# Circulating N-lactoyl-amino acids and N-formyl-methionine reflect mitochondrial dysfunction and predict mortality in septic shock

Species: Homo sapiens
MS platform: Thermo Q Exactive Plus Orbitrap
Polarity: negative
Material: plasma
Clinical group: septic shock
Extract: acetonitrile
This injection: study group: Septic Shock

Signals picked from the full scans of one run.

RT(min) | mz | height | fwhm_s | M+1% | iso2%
2.01 | 255.620 | 1.2e5 | 14 | - | -
2.01 | 469.209 | 1.0e5 | 16 | - | -
2.01 | 381.049 | 7.9e4 | 20 | - | -
2.01 | 675.197 | 5.9e4 | 6 | - | -
2.01 | 81.106 | 5.3e4 | 15 | - | -
2.03 | 242.176 | 6.5e5 | 22 | 17 | -
2.03 | 353.386 | 2.5e5 | 14 | - | -
2.03 | 305.125 | 1.9e5 | 23 | - | -
2.03 | 90.986 | 1.5e5 | 9 | - | -
2.03 | 74.763 | 1.1e5 | 21 | - | -
2.03 | 395.066 | 9.7e4 | 13 | - | -
2.03 | 552.133 | 9.1e4 | 29 | - | -
2.03 | 135.971 | 5.6e4 | 14 | - | -
2.03 | 311.223 | 5.3e4 | 5 | - | -
2.05 | 352.941 | 2.8e5 | 15 | 25 | -
2.05 | 125.036 | 1.4e5 | 14 | - | -
2.05 | 353.233 | 1.4e5 | 19 | - | -
2.05 | 511.089 | 1.2e5 | 8 | - | -
2.05 | 124.052 | 9.6e4 | 14 | - | -
2.05 | 407.138 | 9.6e4 | 12 | - | -
2.05 | 343.086 | 9.2e4 | 17 | - | -
2.05 | 119.050 | 8.4e4 | 19 | - | -
2.05 | 873.329 | 7.2e4 | 20 | - | -
2.05 | 176.072 | 6.1e4 | 12 | - | -
2.05 | 566.365 | 5.9e4 | 12 | - | -
2.05 | 122.061 | 5.5e4 | 7 | - | -
2.05 | 122.025 | 5.5e4 | 24 | - | -
2.05 | 173.118 | 3.9e4 | 9 | - | -
2.07 | 481.313 | 1.1e5 | 30 | - | -
2.07 | 257.060 | 1.0e5 | 17 | - | -
2.07 | 157.062 | 5.8e4 | 10 | - | -
2.09 | 178.844 | 5.6e5 | 15 | - | -
2.09 | 142.917 | 4.6e5 | 5 | - | -
2.09 | 299.064 | 4.2e5 | 21 | - | -
2.09 | 500.085 | 2.1e5 | 15 | - | -
2.09 | 147.045 | 1.7e5 | 19 | - | -
2.09 | 117.019 | 1.6e5 | 23 | - | -
2.09 | 151.050 | 1.5e5 | 5 | - | -
2.09 | 222.765 | 1.5e5 | 15 | - | -
2.09 | 885.549 | 1.1e5 | 7 | - | -
